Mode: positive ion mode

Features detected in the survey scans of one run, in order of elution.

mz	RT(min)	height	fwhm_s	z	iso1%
123.044	2.68	2.4e1	4	-	-
145.927	2.69	1.4e1	3	-	-
113.964	2.75	6.4e1	45	-	-
114.970	2.75	1.2e1	7	-	-
229.111	2.76	1.5e1	5	-	-
330.999	2.78	5.4e1	4	-	-
141.958	2.79	4.6e1	8	-	-
220.043	2.79	1.4e1	3	-	-
145.931	2.81	2.2e1	17	-	-
100.506	2.81	1.6e1	3	-	-
169.979	2.81	1.2e1	4	-	-
110.019	2.82	1.4e1	4	-	-
186.960	2.82	3.4e1	15	-	-
203.139	2.84	7.0e1	3	-	-
331.005	2.84	2.5e1	4	-	-
159.028	2.86	4.5e1	2	-	-
115.968	2.87	1.6e1	5	-	-
111.981	2.90	1.7e1	13	-	-
114.967	2.91	2.2e1	5	-	-
117.941	2.91	1.5e1	4	-	-
342.212	2.93	1.7e1	3	-	-
247.124	2.93	1.4e1	3	-	-
145.939	2.93	1.2e1	6	-	-
135.102	2.93	5.5e1	2	-	-
168.064	2.94	2.1e1	2	-	-
115.964	2.95	1.7e1	3	-	-
158.004	2.98	1.3e1	9	-	-
117.937	3.04	1.2e1	9	-	-
111.985	3.04	1.7e1	6	-	-
114.972	3.06	1.7e1	5	-	-
130.966	3.08	6.3e1	31	-	-
115.966	3.09	1.5e1	6	-	-
151.990	3.09	1.3e1	3	-	-
229.153	3.11	5.1e1	4	-	-
128.952	3.12	5.9e1	46	-	-
186.955	3.12	4.0e1	10	-	-
114.077	3.13	1.2e1	4	-	-
157.085	3.14	5.4e1	4	-	-
100.509	3.15	1.3e1	7	-	-
112.018	3.16	1.3e1	11	-	-
113.059	3.22	1.9e1	4	-	-
427.065	3.23	2.0e1	2	-	-
484.042	3.23	1.7e1	4	-	-
483.047	3.24	5.5e1	3	-	-
237.127	3.24	3.7e1	3	-	-
158.003	3.27	1.4e1	3	-	-
114.969	3.28	1.5e1	9	-	-
359.230	3.30	6.4e1	2	-	-
113.964	3.30	6.2e1	24	-	-
141.957	3.31	4.9e1	8	-	-
383.095	3.32	2.9e1	2	-	-
513.054	3.32	2.6e1	2	-	-
195.070	3.33	2.6e1	2	-	-
159.959	3.33	1.3e1	6	-	-
265.156	3.35	4.8e1	4	-	-
758.210	3.35	3.3e1	2	-	-
227.169	3.35	1.5e1	3	-	-
128.950	3.41	5.7e1	13	-	-
599.157	3.41	2.3e1	4	-	-
159.964	3.41	1.4e1	5	-	-
113.966	3.42	6.2e1	15	-	-
147.042	3.45	1.9e1	4	-	-
141.961	3.46	5.0e1	12	-	-
110.019	3.46	1.4e1	11	-	-
145.932	3.47	1.4e1	3	-	-
111.988	3.48	1.3e1	4	-	-
111.982	3.49	1.9e1	7	-	-
115.963	3.50	1.8e1	6	-	-
130.966	3.51	6.9e1	27	-	-
157.999	3.51	1.2e1	4	-	-
186.956	3.53	3.5e1	13	-	-
112.014	3.53	1.4e1	2	-	-
117.091	3.55	4.7e1	3	-	-
163.095	3.56	3.4e1	5	-	-
186.962	3.57	3.5e1	4	-	-
158.005	3.59	1.3e1	6	-	-
597.144	3.59	2.9e1	4	-	-
377.173	3.59	2.0e1	5	-	-
608.097	3.60	4.9e1	3	-	-
609.112	3.60	2.4e1	4	-	-
603.129	3.61	6.8e1	4	-	-
634.062	3.61	5.0e1	3	-	-
681.072	3.61	2.3e1	4	-	-
111.985	3.61	1.6e1	5	-	-
111.979	3.65	1.4e1	8	-	-
128.951	3.68	5.6e1	15	-	-
263.149	3.69	1.3e1	2	-	-
401.156	3.71	5.6e1	5	-	-
114.071	3.72	1.6e1	5	-	-
115.960	3.72	1.3e1	9	-	-
186.955	3.74	3.5e1	12	-	-
113.964	3.75	6.3e1	21	-	-
110.017	3.75	1.3e1	9	-	-
112.015	3.75	2.0e1	18	-	-
112.962	3.76	1.2e1	6	-	-
265.154	3.77	5.2e1	3	-	-
433.113	3.80	1.6e1	4	-	-
1161.303	3.80	5.9e1	2	-	-
680.056	3.80	4.9e1	3	-	-
597.140	3.80	4.9e1	6	-	-
1162.292	3.80	4.5e1	2	-	-
607.596	3.80	3.8e1	2	-	-
1183.278	3.80	2.1e1	4	-	-
565.144	3.80	1.8e1	2	-	-
338.540	3.81	2.5e1	6	-	-
683.069	3.81	1.3e1	3	-	-
177.054	3.83	3.9e1	2	-	-
186.954	3.83	3.4e1	6	-	-
728.223	3.83	2.6e1	4	-	-
727.208	3.84	6.1e1	3	-	-
145.928	3.84	1.7e1	5	-	-
114.972	3.84	1.3e1	5	-	-
100.510	3.85	1.3e1	10	-	-
115.965	3.85	1.3e1	5	-	-
608.598	3.86	3.1e1	2	-	-
636.055	3.86	1.9e1	5	-	-
339.055	3.86	1.4e1	5	-	-
110.016	3.86	1.2e1	6	-	-
440.108	3.87	3.5e1	2	-	-
207.140	3.88	4.3e1	3	-	-
592.119	3.88	4.2e1	3	-	-
1146.306	3.88	3.4e1	3	-	-
1175.299	3.91	1.9e1	3	-	-
177.054	3.91	3.6e1	3	-	-
668.101	3.91	1.9e1	5	-	-
411.190	3.91	1.4e1	4	-	-
385.128	3.92	4.6e1	4	-	-
662.047	3.92	2.0e1	5	-	-
209.155	3.93	5.7e1	4	-	-
627.153	3.93	5.1e1	4	1	36
545.035	3.93	3.1e1	3	-	-
677.140	3.93	1.6e1	3	-	-
333.033	3.94	2.9e1	3	-	-
448.108	3.94	1.7e1	3	-	-
681.168	3.95	3.3e1	2	-	-
758.217	3.97	4.6e1	2	1	27
727.203	3.97	2.9e1	3	-	-
145.925	3.97	1.6e1	7	-	-
648.276	3.97	1.2e1	4	-	-
113.964	3.97	6.3e1	24	-	-
130.967	3.99	6.9e1	59	-	-
130.965	4.00	5.0e1	4	-	-
635.286	4.00	1.5e1	3	-	-
115.968	4.00	1.2e1	4	-	-
145.931	4.01	1.9e1	7	-	-
171.997	4.01	1.2e1	4	-	-
355.066	4.02	2.7e1	3	-	-
159.962	4.02	1.5e1	4	-	-
209.151	4.02	5.9e1	3	-	-
653.306	4.02	3.6e1	3	-	-
186.954	4.03	3.5e1	6	-	-
127.074	4.03	2.6e1	2	-	-
272.116	4.05	3.3e1	3	-	-
416.229	4.05	2.6e1	2	-	-
587.131	4.06	5.8e1	5	-	-
433.112	4.06	5.7e1	4	-	-
618.076	4.06	4.6e1	4	-	-
451.124	4.07	4.7e1	3	-	-
957.125	4.08	3.5e1	4	-	-
1406.166	4.08	7.1e1	3	-	-
436.017	4.08	5.9e1	4	-	-
699.117	4.08	4.3e1	4	-	-
169.050	4.12	2.7e1	3	-	-
115.965	4.12	1.2e1	6	-	-
151.040	4.13	4.4e1	3	-	-
773.198	4.14	3.1e1	4	-	-
619.073	4.15	5.9e1	3	-	-
310.041	4.16	2.2e1	4	-	-
1152.279	4.16	1.5e1	3	-	-
664.078	4.17	3.9e1	6	-	-
603.110	4.17	3.0e1	3	-	-
592.614	4.17	2.5e1	3	-	-
618.569	4.17	1.9e1	3	-	-
549.150	4.17	1.7e1	4	-	-
319.109	4.18	3.2e1	4	-	-
114.974	4.18	1.4e1	9	-	-
181.050	4.19	6.0e1	3	-	-
112.015	4.19	1.2e1	6	-	-
725.130	4.20	1.5e1	3	-	-
111.984	4.20	1.4e1	5	-	-
1784.477	4.28	5.8e1	2	-	-
1783.499	4.28	5.6e1	3	-	-
1211.302	4.29	7.1e1	3	-	-
651.088	4.29	7.0e1	4	-	-
1836.393	4.29	5.0e1	3	1	122
1213.291	4.29	2.4e1	3	-	-
593.687	4.29	1.4e1	4	-	-
636.241	4.30	4.2e1	4	-	-
529.035	4.30	3.6e1	3	-	-
536.234	4.30	3.6e1	3	-	-
325.038	4.30	3.1e1	5	-	-
611.154	4.31	2.5e1	4	-	-
279.171	4.31	2.2e1	3	-	-
435.216	4.32	1.4e1	4	-	-
112.012	4.33	1.7e1	5	-	-
111.018	4.34	3.5e1	62	-	-
113.964	4.35	5.7e1	8	-	-
611.165	4.35	4.2e1	9	-	-
186.957	4.36	3.8e1	8	-	-
111.986	4.36	1.6e1	5	-	-
